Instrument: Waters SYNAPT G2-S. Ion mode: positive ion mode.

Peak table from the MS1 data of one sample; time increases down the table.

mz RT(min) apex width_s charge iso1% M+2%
446.296 6.18 1.8e3 10 - - -
173.079 6.18 1.4e3 56 - - -
467.225 6.18 1.0e3 6 - - -
167.917 6.18 4.3e2 51 - - -
150.014 6.18 3.9e2 30 - - -
194.007 6.18 3.6e2 23 - - -
309.935 6.18 3.5e2 40 - - -
393.202 6.18 3.0e2 21 - - -
179.125 6.18 3.0e2 21 - - -
246.936 6.18 2.7e2 13 - - -
172.992 6.18 1.8e2 19 - - -
247.942 6.21 8.2e2 134 - - -
130.982 6.21 6.3e2 45 - - -
192.946 6.21 5.6e2 26 - - -
171.978 6.21 3.5e2 28 - - -
185.924 6.21 2.8e2 32 - - -
156.963 6.21 2.7e2 17 - - -
297.087 6.21 2.5e2 21 - - -
268.063 6.21 2.1e2 15 - - -
244.868 6.21 2.1e2 23 - - -
189.002 6.24 2.0e2 12 - - -
121.040 6.24 2.0e2 17 - - -
591.360 6.28 2.3e3 6 - - -
673.361 6.28 1.3e3 12 - - -
125.002 6.28 8.1e2 56 - - -
134.040 6.28 3.8e2 56 - - -
277.093 6.28 3.8e2 23 - - -
257.967 6.28 3.4e2 49 - - -
271.151 6.31 1.0e3 14 - - -
84.960 6.31 9.4e2 141 - - -
236.941 6.31 8.0e2 21 - - -
490.321 6.35 2.6e3 6 - - -
130.008 6.35 1.5e3 213 - - -
227.126 6.35 5.5e2 32 - - -
249.938 6.35 4.5e2 75 - - -
143.996 6.35 3.5e2 23 - - -
201.864 6.35 2.9e2 15 - - -
156.076 6.35 2.3e2 16 - - -
234.931 6.35 1.9e2 21 - - -
213.167 6.38 2.3e3 19 - - -
635.381 6.38 1.6e3 7 - - -
291.112 6.38 9.1e2 15 - - -
245.115 6.38 8.8e2 13 - - -
629.306 6.38 5.8e2 19 - - -
236.164 6.38 4.3e2 10 - - -
172.153 6.38 3.6e2 21 - - -
208.943 6.42 1.6e3 123 - - -
281.096 6.42 5.6e2 13 - - -
123.965 6.42 5.4e2 40 - - -
144.965 6.42 3.3e2 53 - - -
309.203 6.42 2.7e2 53 - - -
555.276 6.46 2.3e3 7 - - -
392.196 6.46 2.0e3 9 - - -
158.961 6.46 8.5e2 83 - - -
138.964 6.46 5.1e2 26 - - -
204.580 6.46 3.8e2 9 - - -
336.865 6.46 3.1e2 56 - - -
125.962 6.50 9.8e2 59 - - -
245.136 6.50 6.4e2 19 - - -
265.141 6.50 6.0e2 32 - - -
503.304 6.50 5.0e2 27 - - -
126.971 6.50 4.2e2 17 - - -
98.512 6.50 3.9e2 56 - - -
761.391 6.53 2.7e3 8 1 38 -
317.049 6.53 1.2e3 55 - - -
181.987 6.53 5.2e2 21 - - -
171.993 6.53 5.0e2 13 - - -
267.156 6.53 4.9e2 13 - - -
241.067 6.56 1.1e3 14 - - -
413.264 6.56 9.5e2 60 - - -
190.933 6.56 8.5e2 38 - - -
172.977 6.56 4.9e2 49 - - -
176.013 6.56 4.8e2 36 - - -
223.053 6.56 3.8e2 15 - - -
129.979 6.60 9.0e2 121 - - -
169.990 6.60 5.8e2 22 - - -
112.956 6.63 1.2e3 121 - - -
429.236 6.63 1.1e3 10 - - -
133.086 6.63 8.2e2 22 - - -
135.080 6.63 6.7e2 23 - - -
187.125 6.63 4.0e2 40 - - -
439.252 6.67 2.6e3 10 - - -
347.184 6.67 2.0e3 21 - - -
178.123 6.67 1.8e3 277 - - -
167.993 6.67 1.2e3 30 - - -
209.116 6.67 5.9e2 28 - - -
177.112 6.67 5.8e2 17 - - -
89.940 6.70 1.3e3 56 - - -
158.040 6.70 7.1e2 132 - - -
102.013 6.74 1.9e3 166 - - -
121.966 6.74 7.9e2 62 - - -
219.056 6.74 6.4e2 121 - - -
140.951 6.74 5.1e2 62 - - -
236.167 6.78 2.4e3 15 - - -
391.211 6.78 2.1e3 9 - - -
158.003 6.78 1.9e3 126 - - -
114.965 6.78 1.3e3 81 - - -
107.951 6.78 6.2e2 58 - - -
143.040 6.82 1.6e3 102 - - -
179.107 6.82 1.5e3 13 - - -
174.128 6.82 1.3e3 121 - - -
820.299 6.85 1.5e3 17 - - -
524.081 6.85 1.2e3 21 - - -
291.155 6.85 1.1e3 34 - - -
133.975 6.85 8.0e2 72 - - -
70.958 6.85 6.3e2 23 - - -
115.964 6.88 2.0e3 83 - - -
279.156 6.88 1.2e3 12 - - -
179.064 6.88 7.7e2 23 - - -
548.100 6.88 6.9e2 11 - - -
145.035 6.92 1.7e3 162 - - -
104.009 6.92 7.8e2 89 - - -
141.983 6.95 2.2e3 128 - - -
213.109 6.95 1.6e3 14 - - -
154.990 6.95 1.5e3 81 - - -
88.968 6.95 1.1e3 100 - - -
317.241 6.95 8.3e2 14 - - -
98.961 6.99 1.7e3 98 - - -
491.103 6.99 9.1e2 21 - - -
455.166 7.02 2.2e3 49 - - -
817.305 7.02 8.4e2 12 - - -
525.083 7.02 8.2e2 12 - - -
398.659 7.06 1.9e3 17 - - -
417.148 7.06 1.3e3 19 - - -
100.957 7.06 1.1e3 34 - - -
657.233 7.09 2.0e3 25 - - -
366.138 7.09 1.5e3 19 - - -
898.433 7.09 1.3e3 21 - - -
397.641 7.14 2.8e3 38 2 67 -
524.076 7.14 1.6e3 34 - - -
96.961 7.14 1.6e3 89 - - -
782.359 7.14 1.4e3 15 - - -
407.651 7.14 1.4e3 28 - - -
505.123 7.14 1.0e3 34 - - -
399.163 7.17 2.4e3 36 - - -
795.604 7.17 2.2e3 21 - - -
397.137 7.17 1.8e3 32 - - -
836.280 7.17 1.5e3 13 - - -
204.580 7.17 1.1e3 25 - - -
146.980 7.17 9.7e2 58 - - -
157.051 7.17 9.4e2 15 - - -
195.575 7.20 2.6e3 51 - - -
275.036 7.20 2.1e3 73 - - -
183.103 7.20 2.1e3 45 - - -
295.225 7.24 2.0e3 21 - - -
396.203 7.24 1.9e3 53 - - -
407.183 7.24 1.4e3 27 - - -
207.083 7.24 1.4e3 32 - - -
417.140 7.24 1.4e3 11 - - -
507.075 7.27 2.0e3 45 - - -
721.417 7.27 2.0e3 10 - - -
293.046 7.27 1.8e3 66 - - -
718.368 7.27 1.8e3 10 - - -
387.170 7.27 1.7e3 23 - - -
443.127 7.27 1.5e3 45 - - -
197.576 7.27 1.4e3 34 - - -
1156.563 7.27 1.1e3 19 - - -
185.071 7.27 1.1e3 34 - - -
849.267 7.31 1.9e3 24 - - -
361.197 7.31 1.6e3 27 - - -
317.834 7.34 2.3e3 27 - - -
179.099 7.34 2.0e3 60 - - -
185.570 7.34 1.9e3 68 - - -
321.205 7.34 1.6e3 19 - - -
783.358 7.38 2.3e3 43 - - -
303.194 7.38 2.1e3 21 - - -
786.335 7.38 1.9e3 19 - - -
215.587 7.38 1.7e3 29 - - -
261.109 7.38 1.5e3 25 - - -
178.584 7.41 2.4e3 60 - - -
575.277 7.41 2.3e3 32 - - -
317.356 7.46 2.8e3 38 - - -
851.268 7.46 2.3e3 36 - - -
317.391 7.46 1.8e3 11 - - -
194.575 7.46 1.8e3 38 - - -
446.179 7.46 1.7e3 38 - - -
850.264 7.46 1.7e3 21 - - -
735.372 7.46 1.6e3 17 - - -
144.982 7.46 1.5e3 77 - - -
320.093 7.46 1.2e3 34 - - -
794.274 7.49 1.3e3 17 - - -
317.731 7.52 2.7e3 26 - - -
374.202 7.52 2.6e3 38 - - -
749.360 7.52 1.9e3 21 - - -
317.417 7.56 2.6e3 29 - - -
317.507 7.56 2.6e3 27 - - -
317.471 7.56 2.4e3 30 - - -
417.141 7.56 2.3e3 32 - - -
317.594 7.56 2.1e3 24 - - -
335.489 7.56 1.9e3 17 - - -
317.801 7.56 1.8e3 23 - - -
188.104 7.56 1.8e3 62 - - -
414.172 7.56 1.8e3 32 - - -
335.426 7.56 1.7e3 14 - - -
317.788 7.56 1.7e3 15 - - -
1177.540 7.59 2.1e3 43 - - -
375.479 7.63 2.8e3 24 3 56 -
243.173 7.63 2.6e3 30 - - -
91.054 7.63 2.6e3 34 - - -
253.158 7.63 2.5e3 32 - - -
